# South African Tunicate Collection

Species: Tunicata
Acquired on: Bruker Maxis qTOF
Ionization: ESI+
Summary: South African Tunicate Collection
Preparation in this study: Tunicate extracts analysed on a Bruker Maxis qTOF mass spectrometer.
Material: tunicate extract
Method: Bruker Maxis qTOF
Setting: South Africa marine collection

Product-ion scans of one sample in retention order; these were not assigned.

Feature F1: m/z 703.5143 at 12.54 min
# m/e|Abund
349.126|0.01
367.139|0.01
368.142|0.01
406.196|0.01
461.253|0.02
462.258|0.01
479.262|0.09
480.268|0.04
481.272|0.01
535.331|0.01
591.387|0.21
592.391|0.10
593.394|0.02
647.450|0.01
701.587|0.01
703.513|1.00

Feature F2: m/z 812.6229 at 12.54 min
# m/e|Abund
130.160|0.10
136.113|0.03
161.100|0.03
184.072|0.04
243.143|0.04
463.297|0.04
501.358|0.04
521.382|0.03
551.513|0.04
592.490|0.03
632.557|0.04
703.539|0.04
704.536|0.06
705.498|0.03
809.520|0.04
809.576|0.05
810.591|0.04
812.626|1.00

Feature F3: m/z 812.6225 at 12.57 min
# m/e|Abund
121.101|0.03
130.160|0.11
171.151|0.04
184.075|0.03
215.070|0.03
231.196|0.03
293.173|0.03
327.147|0.06
551.385|0.03
591.489|0.03
703.512|0.06
704.519|0.09
809.480|0.03
809.611|0.10
810.052|0.02
810.503|0.04
810.605|0.05
812.624|1.00

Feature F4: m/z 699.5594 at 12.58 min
# m/e|Abund
163.076|0.04
179.072|0.03
181.047|0.09
207.065|0.06
209.079|0.03
235.063|0.06
253.072|0.08
309.133|0.04
327.145|0.06
328.149|0.03
335.225|0.03
367.140|0.04
406.199|0.03
439.269|0.06
461.248|0.06
479.261|0.30
480.264|0.05
495.329|0.05
535.323|0.03
551.395|0.08
591.388|1.00
592.391|0.18

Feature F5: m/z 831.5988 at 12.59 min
# m/e|Abund
184.067|0.06
388.741|0.09
607.335|0.10
719.455|0.21
720.478|0.15
827.533|0.05
827.810|0.05
829.534|0.09
831.603|1.00

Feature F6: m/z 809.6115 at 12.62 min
# m/e|Abund
128.105|0.08
130.161|0.21
184.072|0.07
253.070|0.14
255.213|0.10
325.088|0.08
467.819|0.12
502.298|0.13
502.330|0.16
528.351|0.11
591.404|0.15
632.573|0.11
703.516|0.60
704.520|0.16
705.523|0.08
791.613|0.11
806.581|0.08
809.616|1.00

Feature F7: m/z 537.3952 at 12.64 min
# m/e|Abund
119.090|0.03
121.101|0.03
175.141|0.02
177.177|0.03
188.151|0.04
195.115|0.02
197.134|0.02
264.263|0.03
267.218|0.02
282.276|0.05
444.369|0.04
520.511|0.02
537.395|1.00

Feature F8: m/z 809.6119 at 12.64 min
# m/e|Abund
127.086|0.05
128.107|0.11
130.160|0.19
131.158|0.07
153.181|0.07
184.074|0.21
289.061|0.07
307.091|0.09
325.098|0.05
327.144|0.07
346.122|0.08
527.356|0.08
528.374|0.05
535.377|0.07
628.566|0.04
703.499|0.13
806.562|0.10
807.535|0.05
809.609|1.00

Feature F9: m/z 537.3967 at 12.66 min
# m/e|Abund
157.100|0.02
537.394|1.00

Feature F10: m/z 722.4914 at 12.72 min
# m/e|Abund
383.151|0.04
439.205|0.20
440.204|0.08
441.224|0.05
495.266|0.70
495.394|0.02
496.271|0.25
497.272|0.05
498.286|0.03
551.331|0.42
552.331|0.23
553.336|0.04
607.389|0.17
608.395|0.09
663.454|1.00
663.695|0.02
664.456|0.39
665.459|0.09
665.657|0.03
685.437|0.31
685.516|0.03
686.436|0.13

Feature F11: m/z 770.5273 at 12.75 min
# m/e|Abund
107.075|0.05
108.081|1.00
109.079|0.13
109.136|0.04
184.072|0.05
495.268|0.04
496.267|0.08
501.392|0.04
551.317|0.04
607.401|0.05
663.453|0.08
664.455|0.10
665.454|0.04
725.359|0.05
726.375|0.04
727.374|0.06
768.428|0.07
768.666|0.04
770.519|0.09

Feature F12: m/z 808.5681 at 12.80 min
# m/e|Abund
135.105|0.11
146.118|1.00
147.121|0.22
148.097|0.23
150.091|0.16
150.127|0.46
151.133|0.30
184.070|0.48
235.099|0.10
261.077|0.12
279.086|0.15
325.092|0.16
326.101|0.11
495.262|0.11
768.394|0.13
790.603|0.16
804.611|0.35
806.628|0.24
808.556|0.11

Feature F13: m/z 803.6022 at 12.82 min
# m/e|Abund
136.113|0.11
137.108|0.06
146.117|0.09
184.073|0.10
185.080|0.12
292.853|0.07
360.233|0.08
364.214|0.05
663.472|0.06
799.592|0.05
800.538|0.09
800.600|0.05
801.609|0.12
803.599|1.00

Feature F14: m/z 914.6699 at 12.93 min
# m/e|Abund
287.089|0.26
341.342|0.20
505.239|0.14
548.249|0.13
566.240|0.12
579.242|0.17
589.244|0.14
592.265|0.19
595.236|0.16
607.252|0.26
608.250|0.23
621.268|0.27
637.269|0.14
638.267|0.17
639.281|0.18
745.499|0.20
802.538|0.19
830.595|0.17
857.611|0.29
858.610|0.27
912.654|0.25
914.664|1.00

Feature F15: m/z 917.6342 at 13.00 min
# m/e|Abund
277.107|0.03
305.107|0.06
307.121|0.03
311.110|0.04
333.096|0.03
334.102|0.03
343.154|0.04
351.108|0.11
420.200|0.04
607.271|0.03
639.272|0.03
745.474|0.04
747.522|0.03
801.543|0.04
805.510|0.07
857.613|0.12
858.615|0.04
859.622|0.03
914.671|0.13
915.568|0.05
915.677|0.12
917.633|1.00

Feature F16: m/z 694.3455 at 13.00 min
# m/e|Abund
439.880|0.05
575.353|0.05
587.520|0.05
637.287|0.08
638.280|0.04
639.298|0.04
653.317|1.00
653.446|0.04
654.324|0.33
655.319|0.37
655.435|0.03
656.328|0.13
657.330|0.09
691.464|0.04
692.478|0.05
692.601|0.06

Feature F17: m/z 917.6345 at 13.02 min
# m/e|Abund
241.089|0.03
261.111|0.04
287.097|0.04
288.104|0.03
291.086|0.03
293.103|0.04
305.103|0.06
311.112|0.04
315.083|0.03
323.111|0.03
333.099|0.04
351.109|0.22
352.111|0.06
745.479|0.06
746.510|0.04
805.520|0.04
857.610|0.18
858.619|0.06
858.696|0.04
914.673|0.15
915.676|0.08
917.635|1.00

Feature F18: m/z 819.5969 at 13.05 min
# m/e|Abund
184.074|0.10
255.269|0.05
336.225|0.05
465.220|0.04
587.375|0.04
591.487|0.04
595.361|0.04
633.416|0.04
643.587|0.04
651.398|0.06
705.457|0.15
706.446|0.05
707.473|0.10
708.471|0.05
764.553|0.04
815.560|0.04
816.628|0.04
817.582|0.20
819.596|1.00

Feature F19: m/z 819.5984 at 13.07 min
# m/e|Abund
122.095|0.06
184.073|0.09
196.083|0.06
199.102|0.08
306.132|0.06
359.241|0.07
418.251|0.05
475.254|0.06
477.310|0.05
566.357|0.07
591.500|0.05
596.355|0.05
597.350|0.06
642.608|0.07
707.464|0.17
708.487|0.09
709.482|0.06
763.536|0.05
763.580|0.07
817.570|0.27
819.598|1.00

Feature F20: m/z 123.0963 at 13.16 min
# m/e|Abund
105.953|0.15
106.064|0.26
107.073|1.00
108.074|0.17
115.027|0.20
121.087|0.16
123.094|0.33

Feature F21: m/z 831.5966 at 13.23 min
# m/e|Abund
171.145|0.05
184.069|0.05
265.095|0.06
494.305|0.05
533.711|0.06
607.347|0.06
608.343|0.04
661.453|0.06
663.426|0.06
719.472|0.20
720.477|0.10
721.471|0.10
775.541|0.05
826.657|0.07
827.638|0.25
828.636|0.28
829.633|0.09
830.063|0.09
831.595|1.00

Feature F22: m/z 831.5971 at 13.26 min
# m/e|Abund
169.086|0.04
590.331|0.04
608.364|0.03
647.502|0.03
719.472|0.20
720.476|0.13
721.483|0.06
773.539|0.04
826.627|0.04
827.643|0.18
828.519|0.04
828.647|0.11
829.626|0.04
829.911|0.03
831.595|1.00

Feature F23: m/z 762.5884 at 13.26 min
# m/e|Abund
161.137|0.08
184.073|0.12
216.138|0.08
289.126|0.07
290.141|0.07
316.123|0.06
334.127|0.08
408.204|0.06
418.262|0.10
528.433|0.09
538.338|0.30
560.378|0.07
604.446|0.09
605.459|0.08
606.472|0.07
607.467|0.09
650.468|0.26
651.464|0.08
759.572|0.11
759.611|0.07
760.544|0.07
762.583|1.00

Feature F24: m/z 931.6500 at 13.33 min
# m/e|Abund
122.098|0.07
123.094|0.05
231.104|0.06
261.112|0.05
305.101|0.18
323.112|0.21
324.120|0.07
501.314|0.09
502.324|0.05
759.502|0.07
760.511|0.05
819.529|0.06
870.663|0.06
871.639|0.11
872.617|0.05
872.656|0.09
873.618|0.07
927.681|0.11
928.169|0.06
928.685|0.40
929.695|0.40
931.648|1.00

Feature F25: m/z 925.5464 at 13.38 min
# m/e|Abund
272.158|0.11
305.102|0.09
323.113|0.13
362.157|0.13
499.244|0.23
515.241|0.19
521.247|0.12
522.258|0.10
554.222|0.13
559.231|0.11
571.228|0.22
572.225|0.12
588.231|0.18
799.560|0.30
801.562|0.11
866.649|0.12
868.662|0.12
869.661|0.14
871.624|0.14
922.002|0.10
923.521|0.12
925.550|1.00

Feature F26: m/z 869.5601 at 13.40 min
# m/e|Abund
497.738|0.04
531.238|0.04
532.236|0.03
591.258|0.69
592.263|0.50
592.352|0.03
593.272|0.16
594.275|0.05
602.261|0.03
825.518|0.03
826.516|0.07
865.505|0.03
866.508|0.06
866.617|0.04
866.841|0.06
867.528|0.05
867.737|0.05
869.556|1.00

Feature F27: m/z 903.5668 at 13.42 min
# m/e|Abund
503.245|0.21
504.245|0.08
521.253|0.13
537.249|0.24
538.257|0.54
539.260|0.18
565.243|0.47
566.247|0.21
581.273|0.15
591.258|0.06
606.247|0.06
607.254|0.26
608.257|0.09
623.284|0.12
624.266|0.05
625.264|0.59
626.269|0.30
627.269|0.06
885.555|0.08
886.555|0.05
901.580|0.09
903.564|1.00

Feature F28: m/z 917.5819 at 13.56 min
# m/e|Abund
503.234|0.05
519.242|0.04
524.283|0.05
538.261|0.06
551.267|0.90
552.270|0.66
553.277|0.23
554.278|0.07
564.226|0.08
579.259|0.09
580.258|0.13
607.252|0.08
608.256|0.09
621.290|0.07
638.277|0.10
639.279|0.21
640.280|0.13
830.568|0.23
831.568|0.18
832.572|0.04
858.576|0.05
917.576|1.00

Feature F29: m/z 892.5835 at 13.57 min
# m/e|Abund
516.245|0.06
531.238|0.12
532.242|0.21
533.246|0.07
549.246|0.13
550.252|0.16
551.255|0.07
559.233|0.10
560.235|0.21
561.241|0.07
591.259|0.43
592.262|0.81
593.266|0.36
594.270|0.07
609.264|0.23
610.271|0.35
611.275|0.20
870.555|0.08
871.568|0.07
888.570|1.00
889.575|0.88
890.575|0.24

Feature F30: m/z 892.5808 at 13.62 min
# m/e|Abund
531.243|0.03
532.242|0.08
533.242|0.03
549.245|0.04
550.253|0.03
559.234|0.02
560.243|0.04
591.261|0.37
592.266|0.70
593.268|0.29
594.273|0.05
608.263|0.05
609.270|0.26
610.275|0.34
611.278|0.14
612.282|0.04
870.561|0.10
871.569|0.06
887.568|0.06
888.575|1.00
889.577|0.91
890.581|0.23

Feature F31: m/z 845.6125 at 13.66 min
# m/e|Abund
189.106|0.03
235.097|0.08
261.074|0.03
269.095|0.02
279.086|0.15
280.089|0.04
297.093|0.04
317.203|0.02
561.338|0.05
673.462|0.09
730.518|0.03
731.505|0.03
733.488|0.12
734.464|0.05
734.502|0.05
735.506|0.04
735.588|0.03
785.584|0.08
786.593|0.10
842.648|0.13
843.651|0.06
845.607|1.00

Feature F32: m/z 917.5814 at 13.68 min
# m/e|Abund
480.247|0.02
551.266|1.00
552.271|0.80
553.274|0.26
554.280|0.04
563.233|0.03
565.244|0.02
579.262|0.09
580.265|0.03
606.249|0.03
607.256|0.09
608.258|0.04
638.277|0.02
639.282|0.27
640.282|0.13
830.570|0.14
831.574|0.08
832.576|0.03
857.554|0.03
917.581|0.83

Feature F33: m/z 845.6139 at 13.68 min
# m/e|Abund
207.102|0.05
217.085|0.04
233.081|0.03
235.097|0.05
251.091|0.02
261.074|0.04
279.086|0.22
280.095|0.03
297.097|0.11
305.172|0.02
561.336|0.03
673.467|0.08
674.472|0.03
730.533|0.02
731.524|0.03
733.492|0.08
734.492|0.04
785.594|0.08
786.587|0.05
842.645|0.16
843.659|0.04
845.610|1.00

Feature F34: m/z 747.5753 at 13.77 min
# m/e|Abund
411.193|0.05
479.243|0.05
489.373|0.04
521.304|0.07
523.325|0.10
633.437|0.05
634.416|0.04
635.446|0.15
636.451|0.14
709.326|0.04
709.378|0.15
710.389|0.05
711.356|0.04
712.382|0.06
744.577|0.06
745.558|0.17
747.572|1.00

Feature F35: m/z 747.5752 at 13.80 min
# m/e|Abund
411.194|0.05
522.302|0.05
523.324|0.10
524.321|0.04
633.438|0.03
634.432|0.03
635.452|0.29
636.446|0.05
637.441|0.04
709.376|0.18
710.378|0.09
711.375|0.03
744.583|0.04
745.471|0.06
745.567|0.08
747.573|1.00

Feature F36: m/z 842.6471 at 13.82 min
# m/e|Abund
182.187|0.16
189.091|0.42
217.089|0.30
233.082|0.19
235.095|0.20
261.076|0.20
279.086|0.84
297.095|0.54
298.095|0.17
561.341|0.29
583.258|0.19
673.466|0.51
674.471|0.38
733.490|0.57
734.495|0.20
785.591|1.00
786.594|0.44
839.488|0.34
839.575|0.16
840.488|0.38
840.631|0.24
842.650|0.69

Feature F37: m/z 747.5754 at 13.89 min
# m/e|Abund
182.192|0.06
184.077|0.06
409.187|0.05
459.311|0.05
521.309|0.15
523.322|0.07
524.329|0.05
633.434|0.14
634.445|0.11
635.458|0.27
636.452|0.14
637.461|0.09
676.408|0.07
709.375|0.14
710.384|0.14
711.383|0.12
743.554|0.05
744.519|0.06
744.611|0.08
745.557|0.36
745.810|0.07
747.577|1.00

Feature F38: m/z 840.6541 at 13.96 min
# m/e|Abund
122.102|0.10
131.097|0.10
205.084|0.11
233.085|0.09
251.095|0.34
261.071|0.13
279.085|0.30
297.097|0.23
315.101|0.09
445.767|0.10
539.358|0.17
583.255|0.10
584.259|0.08
651.484|0.09
673.448|0.13
733.481|0.12
785.595|0.08
840.652|1.00

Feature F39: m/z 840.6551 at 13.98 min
# m/e|Abund
182.185|0.11
187.076|0.15
199.897|0.10
205.084|0.08
207.106|0.08
214.973|0.09
233.082|0.22
235.100|0.07
251.086|0.25
261.070|0.27
279.088|0.77
280.087|0.11
297.097|0.45
561.343|0.16
561.511|0.09
583.248|0.17
584.270|0.10
585.250|0.06
673.455|0.10
734.472|0.07
785.586|0.15
840.652|1.00

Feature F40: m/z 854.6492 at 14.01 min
# m/e|Abund
120.090|0.08
297.098|0.05
300.210|0.08
303.233|0.08
369.370|0.06
499.659|0.08
518.268|0.06
580.259|0.10
630.399|0.06
742.531|0.23
743.517|0.10
851.538|0.09
852.151|0.05
852.650|0.10
854.646|1.00

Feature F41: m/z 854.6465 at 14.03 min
# m/e|Abund
130.167|0.08
445.294|0.08
485.569|0.08
575.265|0.05
579.253|0.09
630.411|0.06
631.404|0.06
742.523|0.26
743.514|0.11
744.529|0.05
841.190|0.08
851.529|0.10
851.689|0.10
852.783|0.08
854.642|1.00

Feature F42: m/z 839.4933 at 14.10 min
# m/e|Abund
175.120|0.06
184.075|0.08
244.988|0.08
270.984|0.06
279.088|0.11
297.094|0.04
329.031|0.09
369.199|0.05
379.284|0.05
431.102|0.07
527.319|0.05
583.253|0.68
584.251|0.09
586.243|0.07
617.503|0.05
798.561|0.05
835.571|0.07
836.607|0.06
837.185|0.06
837.501|0.05
837.582|0.06
839.494|1.00

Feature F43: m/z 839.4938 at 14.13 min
# m/e|Abund
146.980|0.04
161.096|0.05
184.073|0.08
270.987|0.06
279.087|0.05
301.214|0.03
329.027|0.04
546.297|0.06
583.254|0.42
584.257|0.10
617.519|0.08
618.504|0.03
773.399|0.06
785.588|0.07
837.195|0.11
837.472|0.08
837.537|0.06
839.493|1.00

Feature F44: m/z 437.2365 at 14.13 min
# m/e|Abund
435.221|0.17
435.721|0.05
437.237|1.00

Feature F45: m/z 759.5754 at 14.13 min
# m/e|Abund
142.944|0.06
146.982|0.05
184.078|0.08
517.313|0.06
535.328|0.06
619.518|0.05
647.451|0.32
647.550|0.04
648.446|0.14
657.375|0.04
702.564|0.08
718.494|0.04
759.576|1.00

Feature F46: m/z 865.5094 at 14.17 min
# m/e|Abund
164.918|0.04
184.075|0.05
197.154|0.05
226.951|0.06
240.967|0.05
270.983|0.04
328.240|0.05
330.038|0.04
583.249|0.23
584.263|0.09
585.241|0.09
609.268|0.09
683.571|0.05
794.506|0.08
800.935|0.05
801.598|0.04
802.598|0.05
862.498|0.08
862.551|0.04
863.242|0.04
863.486|0.12
865.506|1.00

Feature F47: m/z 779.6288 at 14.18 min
# m/e|Abund
120.968|0.05
125.001|0.14
164.924|0.05
167.983|0.04
184.073|1.00
185.074|0.11
186.080|0.04
253.071|0.05
260.928|0.06
268.266|0.04
430.909|0.04
594.498|0.04
597.521|0.10
721.459|0.05
746.481|0.05
750.955|0.06
764.556|0.07
776.441|0.04
776.532|0.09
777.401|0.05
777.536|0.05
779.626|0.41

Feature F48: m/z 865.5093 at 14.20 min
# m/e|Abund
164.008|0.04
184.073|0.08
226.953|0.04
269.811|0.04
270.982|0.05
273.002|0.05
326.207|0.04
329.025|0.08
527.198|0.05
583.251|0.18
584.257|0.09
608.244|0.05
609.269|0.17
610.266|0.07
618.546|0.05
685.605|0.04
795.515|0.04
801.599|0.07
807.545|0.05
863.487|0.09
863.553|0.05
865.507|1.00

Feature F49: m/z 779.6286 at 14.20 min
# m/e|Abund
78.085|0.02
113.135|0.02
125.001|0.03
184.074|1.00
185.076|0.10
562.351|0.02
575.521|0.02
597.510|0.03
598.529|0.03
719.512|0.03
725.456|0.02
751.535|0.03
765.548|0.03
775.519|0.04
776.386|0.02
776.561|0.04
777.583|0.05
779.628|0.41

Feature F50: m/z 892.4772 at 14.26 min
# m/e|Abund
246.922|0.21
313.271|1.00
314.281|0.34
315.278|0.20
356.981|0.20
372.988|0.55
374.991|0.99
375.981|0.20
376.983|0.22
387.204|0.26
393.000|0.32
611.219|0.35
613.215|0.30
849.441|0.24
851.450|0.72
852.455|0.33
853.440|0.36
854.444|0.21
867.453|0.40
869.460|0.45
870.463|0.26
871.453|0.22
